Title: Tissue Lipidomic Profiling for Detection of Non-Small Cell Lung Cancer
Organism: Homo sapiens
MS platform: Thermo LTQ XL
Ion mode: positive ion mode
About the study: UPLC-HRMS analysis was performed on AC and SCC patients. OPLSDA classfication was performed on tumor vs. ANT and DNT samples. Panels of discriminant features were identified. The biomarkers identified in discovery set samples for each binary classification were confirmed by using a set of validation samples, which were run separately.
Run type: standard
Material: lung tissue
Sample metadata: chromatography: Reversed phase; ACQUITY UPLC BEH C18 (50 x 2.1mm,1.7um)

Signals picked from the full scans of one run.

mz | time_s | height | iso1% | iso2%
443.3956 | 28 | 1.7e7 | 23 | -
118.0865 | 28 | 4.6e6 | 6 | -
494.3296 | 28 | 4.4e6 | 34 | -
130.1591 | 28 | 3.9e6 | 10 | -
139.0502 | 28 | 2.6e6 | - | -
150.1125 | 28 | 2.3e6 | - | -
121.0399 | 28 | 1.5e6 | - | -
388.2540 | 28 | 1.4e6 | - | -
476.3065 | 28 | 1.1e6 | - | -
432.2802 | 28 | 1.1e6 | - | -
344.2279 | 28 | 1.1e6 | - | -
163.1229 | 28 | 1.0e6 | - | -
239.1488 | 28 | 9.4e5 | - | -
172.1331 | 28 | 7.3e5 | - | -
520.3329 | 28 | 7.2e5 | - | -
104.1074 | 28 | 7.2e5 | - | -
283.1753 | 28 | 6.5e5 | - | -
185.1648 | 28 | 5.6e5 | - | -
564.3589 | 28 | 5.4e5 | - | -
138.0550 | 28 | 4.4e5 | - | -
300.2018 | 28 | 3.9e5 | - | -
218.2116 | 30 | 5.6e7 | 13 | -
246.2428 | 30 | 3.5e7 | 14 | -
226.1801 | 30 | 2.7e7 | 13 | -
262.2377 | 30 | 2.3e7 | 15 | -
244.1907 | 30 | 9.5e6 | 16 | -
306.2637 | 30 | 5.8e6 | 16 | -
266.1726 | 30 | 5.0e6 | - | -
243.2067 | 30 | 3.4e6 | 11 | -
198.1852 | 30 | 3.2e6 | - | -
128.1071 | 30 | 3.0e6 | - | -
180.1746 | 30 | 2.6e6 | - | -
286.2376 | 30 | 1.7e6 | - | -
289.2483 | 30 | 1.7e6 | 23 | -
212.1644 | 30 | 1.6e6 | - | -
234.2062 | 30 | 1.6e6 | - | -
268.2271 | 30 | 1.6e6 | - | -
350.2901 | 30 | 1.2e6 | - | -
123.0555 | 30 | 9.2e5 | - | -
195.1379 | 30 | 8.7e5 | - | -
230.1750 | 30 | 8.0e5 | - | -
439.3531 | 30 | 8.0e5 | 28 | -
225.1959 | 30 | 7.5e5 | - | -
214.1801 | 30 | 7.2e5 | - | -
227.2117 | 30 | 7.1e5 | - | -
163.1480 | 30 | 6.7e5 | - | -
297.2537 | 30 | 6.7e5 | - | -
457.2772 | 30 | 6.5e5 | - | -
208.1543 | 30 | 6.3e5 | - | -
208.1696 | 30 | 5.7e5 | - | -
158.1175 | 30 | 4.9e5 | - | -
210.1851 | 30 | 4.4e5 | - | -
215.1253 | 30 | 4.1e5 | - | -
228.1957 | 32 | 1.2e7 | 13 | -
474.2596 | 32 | 1.0e7 | - | -
311.2692 | 32 | 5.7e6 | 19 | -
453.3686 | 32 | 5.6e6 | 31 | -
216.1593 | 32 | 2.6e6 | - | -
250.1777 | 32 | 2.4e6 | - | -
340.2820 | 32 | 1.4e6 | - | -
254.2113 | 32 | 1.4e6 | - | -
273.2534 | 32 | 1.1e6 | - | -
170.1175 | 32 | 1.1e6 | - | -
384.3085 | 32 | 1.1e6 | - | -
211.1693 | 32 | 9.7e5 | - | -
193.1587 | 32 | 9.6e5 | - | -
157.1699 | 32 | 9.4e5 | - | -
202.2164 | 32 | 9.2e5 | - | -
175.1481 | 32 | 9.2e5 | - | -
482.4054 | 32 | 7.6e5 | - | -
271.2270 | 32 | 7.3e5 | - | -
113.0964 | 32 | 7.1e5 | - | -
272.2219 | 32 | 6.2e5 | - | -
378.3211 | 32 | 5.8e5 | - | -
184.1332 | 32 | 5.6e5 | - | -
310.2355 | 32 | 5.1e5 | - | -
452.3839 | 32 | 4.7e5 | - | -
240.1958 | 32 | 4.3e5 | - | -
217.1073 | 32 | 3.9e5 | - | -
274.2740 | 34 | 4.0e8 | 16 | 1
318.3003 | 34 | 8.9e7 | 21 | -
460.2692 | 34 | 6.4e7 | 31 | 7
415.2115 | 34 | 5.0e7 | 28 | 5
362.3262 | 34 | 1.9e7 | 21 | -
432.2380 | 34 | 1.6e7 | 25 | 5
437.1933 | 34 | 8.0e6 | 27 | -
453.1672 | 34 | 7.5e6 | 26 | -
334.2949 | 34 | 4.5e6 | 18 | -
488.3003 | 34 | 3.7e6 | - | -
406.3521 | 34 | 3.3e6 | 22 | -
500.3005 | 34 | 3.1e6 | 34 | -
473.2645 | 34 | 2.9e6 | - | -
281.1382 | 34 | 2.1e6 | - | -
474.2846 | 34 | 2.1e6 | - | -
496.4215 | 34 | 1.8e6 | - | -
446.2534 | 34 | 1.5e6 | 32 | -
423.3581 | 34 | 1.2e6 | 37 | -
256.2633 | 34 | 9.6e5 | 21 | -
192.1382 | 34 | 8.5e5 | - | -
450.3791 | 34 | 6.9e5 | - | -
260.2584 | 34 | 6.7e5 | - | -
256.2272 | 34 | 6.5e5 | - | -
445.3399 | 34 | 5.9e5 | - | -
244.2269 | 34 | 4.8e5 | - | -
290.2688 | 37 | 3.0e7 | 19 | 1
230.2477 | 37 | 1.1e7 | 15 | -
437.3737 | 37 | 9.8e6 | 31 | -
459.3555 | 37 | 5.4e6 | 27 | -
343.2955 | 37 | 1.9e6 | - | -
482.4316 | 37 | 9.3e5 | - | -
274.1471 | 37 | 8.3e5 | - | -
286.3104 | 37 | 7.5e5 | - | -
365.2774 | 37 | 6.7e5 | - | -
288.2892 | 37 | 6.4e5 | - | -
214.2528 | 37 | 4.6e5 | - | -
200.2372 | 37 | 4.1e5 | - | -
390.3576 | 39 | 5.6e6 | 21 | -
272.2583 | 39 | 4.2e6 | 18 | -
294.2061 | 39 | 1.6e6 | - | -
221.1171 | 39 | 1.1e6 | - | -
646.5514 | 39 | 1.0e6 | 33 | -
218.1750 | 39 | 9.1e5 | - | -
434.3839 | 39 | 9.0e5 | - | -
368.3156 | 39 | 4.5e5 | - | -
302.3056 | 41 | 1.1e8 | 20 | 17
346.3316 | 41 | 3.4e7 | 22 | 3
322.2375 | 41 | 1.5e6 | - | -
254.2478 | 41 | 8.1e5 | - | -
455.4205 | 41 | 6.1e5 | - | -
686.5436 | 41 | 6.0e5 | - | -
288.2531 | 41 | 4.2e5 | - | -
258.2792 | 43 | 4.0e6 | - | -
465.4050 | 43 | 1.0e6 | - | -
332.3310 | 45 | 7.2e6 | - | -
268.2635 | 45 | 8.0e5 | - | -
370.3316 | 45 | 5.0e5 | - | -
326.3780 | 47 | 2.2e6 | - | -
354.3366 | 47 | 1.2e6 | - | -
247.2419 | 49 | 4.8e6 | - | -
418.3889 | 49 | 3.2e6 | 31 | -
236.1491 | 49 | 1.8e6 | - | -
384.2415 | 49 | 1.5e6 | - | -
326.2859 | 49 | 1.1e6 | - | -
701.4966 | 49 | 1.0e6 | - | -
457.2769 | 49 | 9.0e5 | - | -
118.0654 | 49 | 8.0e5 | - | -
300.2898 | 51 | 2.7e9 | 19 | 2
282.2793 | 51 | 2.3e9 | 19 | 2
252.2684 | 51 | 3.9e7 | 19 | -
322.2715 | 51 | 3.2e7 | 21 | -
374.3626 | 51 | 1.9e7 | 26 | -
607.5577 | 51 | 1.9e7 | 46 | -
264.2684 | 51 | 1.7e7 | 20 | -
629.5396 | 51 | 1.3e7 | 48 | 11
396.3446 | 51 | 1.2e7 | - | -
683.6289 | 51 | 1.1e7 | - | -
265.2525 | 51 | 1.0e7 | 15 | -
606.5608 | 51 | 5.1e6 | - | -
211.2054 | 51 | 3.8e6 | - | -
284.3311 | 51 | 3.5e6 | - | -
440.3707 | 51 | 3.3e6 | - | -
628.5431 | 51 | 3.1e6 | - | -
403.2374 | 51 | 2.6e6 | - | -
623.5291 | 51 | 2.6e6 | - | -
683.5237 | 51 | 2.5e6 | - | -
229.2160 | 51 | 1.4e6 | - | -
685.6377 | 51 | 1.3e6 | - | -
140.0682 | 51 | 1.1e6 | - | -
645.5120 | 51 | 1.1e6 | - | -
306.2977 | 51 | 9.4e5 | - | -
734.5767 | 51 | 8.4e5 | - | -
339.3727 | 51 | 7.4e5 | - | -
122.0966 | 51 | 4.6e5 | - | -
330.3364 | 53 | 5.8e7 | 21 | 2
300.4319 | 53 | 5.5e6 | 18 | -
282.4087 | 53 | 4.6e6 | 20 | -
300.1434 | 53 | 3.4e6 | - | -
282.1460 | 53 | 2.7e6 | - | -
422.3603 | 53 | 1.7e6 | - | -
298.2741 | 53 | 1.1e6 | - | -
271.2625 | 53 | 6.8e5 | - | -
507.2716 | 55 | 2.1e7 | 33 | 5
400.3783 | 55 | 4.1e6 | 27 | -
286.3101 | 55 | 2.4e6 | - | -
302.3051 | 57 | 7.5e7 | 18 | 2
784.5715 | 57 | 4.2e7 | 51 | 19
485.2896 | 57 | 3.1e7 | 33 | 7
502.3161 | 57 | 2.3e7 | 33 | 7
356.3520 | 57 | 2.1e7 | 25 | -
284.2946 | 57 | 8.7e6 | 20 | -
266.2841 | 57 | 8.3e6 | 22 | -
297.0825 | 57 | 2.5e6 | - | -
337.2007 | 57 | 2.1e6 | - | -
445.1198 | 57 | 2.0e6 | 43 | -
669.6136 | 57 | 1.5e6 | - | -
133.1011 | 57 | 1.2e6 | - | -
531.2746 | 57 | 9.1e5 | - | -
149.0960 | 57 | 6.9e5 | - | -
189.1121 | 57 | 5.7e5 | - | -
312.2895 | 57 | 5.0e5 | - | -
